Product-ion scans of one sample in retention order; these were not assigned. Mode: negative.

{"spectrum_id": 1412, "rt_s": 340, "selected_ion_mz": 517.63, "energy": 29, "mzs": [517.52,487.41,428.54,427.41,386.24,385.33,341.47], "intensities": [8,4,31,100,21,68,2]}

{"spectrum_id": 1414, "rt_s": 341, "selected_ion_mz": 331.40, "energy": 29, "mzs": [331.29,314.31,313.38], "intensities": [23,18,100]}

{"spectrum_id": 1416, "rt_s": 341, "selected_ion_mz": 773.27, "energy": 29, "mzs": [641.68,513.23,277.20], "intensities": [14,8,100]}

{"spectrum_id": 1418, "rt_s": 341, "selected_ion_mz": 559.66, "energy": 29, "mzs": [428.40,427.39], "intensities": [32,100]}

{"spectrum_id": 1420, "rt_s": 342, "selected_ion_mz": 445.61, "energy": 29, "mzs": [428.39,427.36,416.42,415.46,332.28,331.36,314.24,313.30,295.22,191.07], "intensities": [5,15,14,40,4,18,21,100,5,12]}

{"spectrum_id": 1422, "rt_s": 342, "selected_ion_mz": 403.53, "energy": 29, "mzs": [388.32,387.33,385.25,332.31,331.23,314.28,313.33,148.91], "intensities": [30,100,3,4,16,18,78,10]}

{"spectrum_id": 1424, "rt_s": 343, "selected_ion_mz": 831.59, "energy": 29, "mzs": [742.87,741.77,700.88,699.73,576.45,575.34,572.41,571.37,554.29,553.32,413.29,392.22,391.28,297.12,277.13,256.22,255.18,241.00], "intensities": [20,87,16,100,2,15,3,15,14,64,7,4,37,8,10,2,28,10]}

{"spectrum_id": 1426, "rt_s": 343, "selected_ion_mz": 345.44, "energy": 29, "mzs": [332.25,331.27,314.25,313.23], "intensities": [7,26,23,100]}

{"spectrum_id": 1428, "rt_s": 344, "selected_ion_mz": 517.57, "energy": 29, "mzs": [517.47,501.53,487.31,428.47,427.38,386.24,385.31,341.46,280.27], "intensities": [7,2,4,32,100,18,73,3,3]}

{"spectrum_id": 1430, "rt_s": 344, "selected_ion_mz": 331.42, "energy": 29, "mzs": [331.31,314.32,313.37], "intensities": [23,19,100]}

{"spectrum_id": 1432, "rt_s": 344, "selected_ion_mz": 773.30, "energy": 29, "mzs": [641.68,513.17,277.25], "intensities": [10,9,100]}

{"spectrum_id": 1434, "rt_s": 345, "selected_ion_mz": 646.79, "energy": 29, "mzs": [629.83,628.74,627.74,617.70,616.72,615.84,614.75,614.03,599.80,598.81,598.02,407.47,406.38,392.52,391.39,390.41,388.38,367.44,366.39,365.49,364.65,363.84,348.43,347.36,263.30,262.60,237.23], "intensities": [21,53,100,23,50,17,19,3,4,10,2,4,12,7,19,65,2,3,10,29,27,6,2,7,14,2,4]}

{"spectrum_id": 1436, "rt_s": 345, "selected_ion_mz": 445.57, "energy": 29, "mzs": [428.56,427.47,416.35,415.35,332.33,331.33,314.28,313.32,295.31,190.94], "intensities": [4,15,13,41,4,19,23,100,5,13]}

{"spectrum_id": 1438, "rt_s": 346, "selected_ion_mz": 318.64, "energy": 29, "mzs": [318.45,299.58,298.46,297.33,285.30,206.98], "intensities": [100,12,81,10,6,2]}

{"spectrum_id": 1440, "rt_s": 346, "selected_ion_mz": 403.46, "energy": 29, "mzs": [388.30,387.30,385.23,359.47,358.48,332.32,331.28,314.26,313.25,148.85], "intensities": [33,100,2,2,10,5,17,19,82,11]}

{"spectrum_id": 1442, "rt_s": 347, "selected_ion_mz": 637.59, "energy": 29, "mzs": [506.40,505.41,319.44,318.53,317.61], "intensities": [11,33,4,100,32]}

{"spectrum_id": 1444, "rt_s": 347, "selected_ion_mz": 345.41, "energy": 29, "mzs": [332.26,331.23,314.25,313.29], "intensities": [8,26,23,100]}

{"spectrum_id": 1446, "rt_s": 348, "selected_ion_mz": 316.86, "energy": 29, "mzs": [298.45,297.39,285.16,273.24,272.29,258.07,215.00], "intensities": [2,100,4,6,3,2,5]}

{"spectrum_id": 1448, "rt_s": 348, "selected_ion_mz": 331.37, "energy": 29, "mzs": [331.29,314.32,313.29], "intensities": [26,23,100]}

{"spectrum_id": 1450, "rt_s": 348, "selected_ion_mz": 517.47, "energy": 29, "mzs": [517.46,501.60,487.44,428.51,427.52,386.49,385.41,341.30,280.41,279.44], "intensities": [5,2,4,29,100,17,66,4,3,2]}

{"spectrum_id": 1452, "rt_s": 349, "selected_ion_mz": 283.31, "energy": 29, "mzs": [283.24,266.25,265.30,264.23,253.24,251.06,239.12], "intensities": [91,20,100,3,2,3,3]}

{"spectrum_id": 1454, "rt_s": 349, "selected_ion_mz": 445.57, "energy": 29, "mzs": [428.45,427.38,416.44,415.48,332.36,331.32,314.35,313.26,295.28,190.96], "intensities": [5,14,12,40,5,17,22,100,6,13]}

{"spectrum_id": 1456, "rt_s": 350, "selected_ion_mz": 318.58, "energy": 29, "mzs": [318.48,303.38,299.57,298.55,297.57,289.23,287.13,286.14,285.09,269.22,225.88,220.21], "intensities": [89,8,23,100,25,2,5,9,25,2,3,3]}

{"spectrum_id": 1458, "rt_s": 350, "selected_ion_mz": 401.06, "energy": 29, "mzs": [401.32,398.57,386.15,385.35,384.64,383.34,382.11,373.88,373.19,370.46,369.13,368.43,358.40,357.58,356.71,349.80,341.24,332.49,316.48,315.37,312.46,311.16,310.37,296.71,283.21,270.24,268.95,268.34,259.25,257.39,247.26,221.09,179.28,154.09,151.10,118.78], "intensities": [18,10,23,55,31,88,11,11,19,7,29,11,30,24,100,5,12,12,49,15,15,99,6,11,58,14,19,13,12,11,23,12,5,6,28,7]}

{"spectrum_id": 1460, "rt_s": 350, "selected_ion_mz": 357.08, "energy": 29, "mzs": [357.30,339.31,338.49,331.44,314.24,313.19,296.31,295.16], "intensities": [6,5,3,12,20,100,4,20]}

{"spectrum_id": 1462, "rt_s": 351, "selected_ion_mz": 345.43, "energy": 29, "mzs": [332.31,331.27,314.26,313.24], "intensities": [8,27,25,100]}

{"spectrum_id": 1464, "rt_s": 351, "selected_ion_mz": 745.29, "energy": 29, "mzs": [513.28,485.19,277.07,249.17], "intensities": [10,5,100,47]}

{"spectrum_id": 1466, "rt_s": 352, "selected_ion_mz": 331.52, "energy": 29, "mzs": [331.28,314.32,313.37], "intensities": [23,19,100]}

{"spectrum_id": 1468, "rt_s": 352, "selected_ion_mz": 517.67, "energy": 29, "mzs": [517.48,501.40,487.55,428.42,427.39,386.30,385.32,341.42], "intensities": [5,2,4,32,100,19,66,4]}

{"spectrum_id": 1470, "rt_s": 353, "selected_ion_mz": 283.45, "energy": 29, "mzs": [283.33,266.30,265.19], "intensities": [83,9,100]}

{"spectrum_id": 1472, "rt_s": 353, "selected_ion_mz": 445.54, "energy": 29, "mzs": [428.54,427.49,416.40,415.41,332.40,331.35,314.35,313.40,295.32,191.00], "intensities": [5,15,15,40,4,18,20,100,6,13]}

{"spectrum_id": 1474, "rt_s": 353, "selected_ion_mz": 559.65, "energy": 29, "mzs": [428.52,427.47], "intensities": [31,100]}

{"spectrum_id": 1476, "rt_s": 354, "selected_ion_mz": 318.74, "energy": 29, "mzs": [318.45,303.53,299.43,298.34,287.15,286.13,285.21,267.19,203.10], "intensities": [100,10,17,90,2,14,47,2,3]}

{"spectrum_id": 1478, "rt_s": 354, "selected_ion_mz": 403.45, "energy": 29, "mzs": [388.43,387.38,332.36,331.41,314.31,313.31,148.79], "intensities": [31,100,4,16,16,73,11]}

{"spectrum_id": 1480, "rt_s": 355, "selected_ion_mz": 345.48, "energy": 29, "mzs": [332.30,331.33,314.30,313.28], "intensities": [7,27,23,100]}

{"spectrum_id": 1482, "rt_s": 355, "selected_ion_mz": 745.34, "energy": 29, "mzs": [513.17,485.11,277.14,249.21], "intensities": [10,7,100,46]}

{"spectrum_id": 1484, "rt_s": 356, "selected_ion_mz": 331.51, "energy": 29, "mzs": [331.17,314.26,313.27], "intensities": [25,22,100]}

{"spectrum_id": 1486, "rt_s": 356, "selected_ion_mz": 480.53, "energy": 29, "mzs": [437.37,425.41,424.38,423.31,421.46,410.45,409.44,408.55], "intensities": [4,20,73,7,2,24,100,11]}

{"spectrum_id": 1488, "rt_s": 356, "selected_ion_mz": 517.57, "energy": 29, "mzs": [517.39,488.54,487.37,428.47,427.50,386.48,385.36,341.24,281.36], "intensities": [3,3,4,34,100,19,68,3,2]}

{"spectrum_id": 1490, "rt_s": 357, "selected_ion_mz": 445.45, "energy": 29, "mzs": [428.57,427.49,416.41,415.34,332.48,331.38,314.35,313.31,295.36,191.02], "intensities": [5,15,13,41,4,19,22,100,6,12]}

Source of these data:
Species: Nicotiana tabacum
Sample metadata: strain: White Burley; method: LC-MS negative ion mode, Thermo LTQ; material: leaf
Data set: M-CMV infected Nicotiana tabacum
